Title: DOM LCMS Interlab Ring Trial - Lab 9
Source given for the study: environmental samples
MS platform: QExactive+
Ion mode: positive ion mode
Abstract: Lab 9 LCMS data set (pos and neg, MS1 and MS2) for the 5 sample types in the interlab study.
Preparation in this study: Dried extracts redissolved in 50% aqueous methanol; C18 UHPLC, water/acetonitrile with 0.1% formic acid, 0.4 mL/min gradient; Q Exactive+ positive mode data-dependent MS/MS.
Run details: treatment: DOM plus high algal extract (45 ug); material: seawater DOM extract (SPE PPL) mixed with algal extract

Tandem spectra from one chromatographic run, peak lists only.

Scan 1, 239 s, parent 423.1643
dominant (>30%): m/z 299.1275	313.1428	341.1374	345.1308	359.1109	359.1481	377.1571	387.1420	405.1559	423.1622

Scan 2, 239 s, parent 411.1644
dominant (>30%): m/z 273.1120	315.1220	329.1373	347.1119	347.1473	365.1209	375.1427	393.1157	393.1522	411.1602

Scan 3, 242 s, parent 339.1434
dominant (>30%): m/z 117.0548	215.1065	229.1221	257.1170	261.1120	275.1272	293.1376	303.1222	321.1311	339.1425

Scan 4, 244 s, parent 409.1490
dominant (>30%): m/z 257.1169	285.1120	317.1371	327.1217	331.1165	345.1321	363.1409	373.1271	391.1352	409.1439

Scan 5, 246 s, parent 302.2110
dominant (>30%): m/z 302.2109
intermediate (5-30%): m/z 229.1822	287.0501
minor (<5%): m/z 214.1586

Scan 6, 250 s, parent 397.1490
dominant (>30%): m/z 273.1116	287.1274	291.1219	315.1217	319.1165	333.1321	351.1416	361.1272	379.1369	397.1438

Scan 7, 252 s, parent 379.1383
dominant (>30%): m/z 231.0760	273.1114	287.1274	315.1215	315.1581	333.1323	343.1529	361.1251	361.1647	379.1342

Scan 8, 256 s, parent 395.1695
dominant (>30%): m/z 243.1012	313.1436	331.1168	331.1532	349.1270	359.1125	359.1479	377.1208	377.1576	395.1645

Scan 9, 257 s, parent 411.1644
dominant (>30%): m/z 287.1268	301.1432	315.1223	329.1382	333.1326	347.1476	365.1573	375.1429	393.1512	411.1618

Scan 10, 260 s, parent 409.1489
dominant (>30%): m/z 175.0075	285.1118	331.1167	345.1329	363.1419	373.1274	373.1635	391.1360	391.1727	409.1446

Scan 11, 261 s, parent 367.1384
dominant (>30%): m/z 215.1064	275.1274	303.1220	303.1586	321.1324	331.1170	331.1530	349.1265	349.1621	367.1339

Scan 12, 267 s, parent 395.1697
dominant (>30%): m/z 303.1222	313.1431	317.1009	331.1169	331.1533	349.1272	359.1476	377.1214	377.1572	395.1664

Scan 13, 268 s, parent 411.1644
dominant (>30%): m/z 273.1113	287.1276	301.1428	315.1226	329.1374	333.1324	347.1481	375.1433	393.1534	411.1615

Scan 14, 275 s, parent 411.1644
dominant (>30%): m/z 287.1276	305.1376	315.1225	329.1381	333.1326	347.1478	365.1576	375.1433	393.1521	411.1612

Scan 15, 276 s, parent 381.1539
dominant (>30%): m/z 105.0702	257.1169	275.1275	289.1433	303.1220	317.1381	335.1479	345.1330	363.1418	381.1505

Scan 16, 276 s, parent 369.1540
dominant (>30%): m/z 231.1013	245.1171	273.1119	287.1271	291.1227	305.1375	323.1470	333.1328	351.1422	369.1520

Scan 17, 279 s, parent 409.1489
dominant (>30%): m/z 299.1277	317.1372	345.1327	345.1682	363.1421	373.1275	373.1639	391.1368	391.1747	409.1458

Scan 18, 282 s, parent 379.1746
dominant (>30%): m/z 273.1117	287.1274	315.1222	315.1587	333.1321	333.1676	343.1528	361.1267	361.1627	379.1719

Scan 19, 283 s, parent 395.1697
dominant (>30%): m/z 229.1221	271.1323	313.1433	331.1172	331.1533	349.1633	359.1483	377.1218	377.1583	395.1668

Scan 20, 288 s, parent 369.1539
dominant (>30%): m/z 245.1168	259.1325	273.1117	287.1277	291.1225	305.1376	323.1485	333.1324	351.1423	369.1518

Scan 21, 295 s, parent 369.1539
dominant (>30%): m/z 203.1067	217.1221	227.1064	231.1017	245.1168	291.1224	305.1380	333.1322	351.1422	369.1518

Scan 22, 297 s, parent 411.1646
dominant (>30%): m/z 245.1170	287.1277	315.1223	329.1378	333.1323	347.1482	365.1572	375.1426	393.1516	411.1616

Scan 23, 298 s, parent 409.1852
dominant (>30%): m/z 327.1592	331.1163	331.1529	345.1324	345.1681	363.1424	373.1633	391.1369	391.1733	409.1832

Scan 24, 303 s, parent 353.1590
dominant (>30%): m/z 215.1065	229.1219	247.1328	271.1328	275.1273	289.1431	307.1533	317.1380	335.1480	353.1577

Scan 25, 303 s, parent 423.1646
dominant (>30%): m/z 271.1322	327.1223	345.1322	359.1482	359.1834	377.1586	387.1425	405.1533	405.1893	423.1615

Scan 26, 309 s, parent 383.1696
dominant (>30%): m/z 109.0650	217.1221	245.1170	259.1329	287.1277	301.1432	305.1378	319.1537	347.1487	365.1574

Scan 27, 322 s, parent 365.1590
dominant (>30%): m/z 259.1326	287.1273	301.1432	319.1536	329.1376	347.1481	347.1843	365.1569
intermediate (5-30%): m/z 255.1378	305.1375

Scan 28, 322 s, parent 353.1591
dominant (>30%): m/z 215.1065	229.1219	247.1324	275.1277	289.1431	293.1376	307.1534	317.1380	335.1480	353.1578

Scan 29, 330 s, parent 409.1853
dominant (>30%): m/z 285.1480	313.1430	331.1532	345.1691	363.1439	363.1789	373.1640	391.1371	391.1742	409.1840

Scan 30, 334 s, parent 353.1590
dominant (>30%): m/z 215.1064	229.1222	275.1273	289.1432	293.1379	307.1537	317.1379	335.1479	335.1833	353.1578

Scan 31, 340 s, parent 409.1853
dominant (>30%): m/z 271.1327	285.1486	313.1428	327.1586	331.1530	345.1696	373.1640	391.1369	391.1745	409.1817

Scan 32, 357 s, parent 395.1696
dominant (>30%): m/z 215.1066	271.1328	285.1484	299.1277	317.1381	331.1534	349.1631	359.1483	377.1580	395.1670

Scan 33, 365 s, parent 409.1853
dominant (>30%): m/z 285.1484	313.1429	331.1533	345.1694	349.1626	359.1481	363.1779	373.1640	391.1737	409.1820

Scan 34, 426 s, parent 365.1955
dominant (>30%): m/z 287.1636	301.1796	329.1746	347.1844	365.1939
intermediate (5-30%): m/z 107.0858	119.0857	319.1531	319.1899	347.1481

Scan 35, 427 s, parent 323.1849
dominant (>30%): m/z 81.0704	109.0651	245.1532	259.1690	305.1744	323.1837
intermediate (5-30%): m/z 107.0858	119.0857	123.0806	287.1640

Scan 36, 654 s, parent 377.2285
dominant (>30%): m/z 57.0706	156.1381
intermediate (5-30%): m/z 100.0760
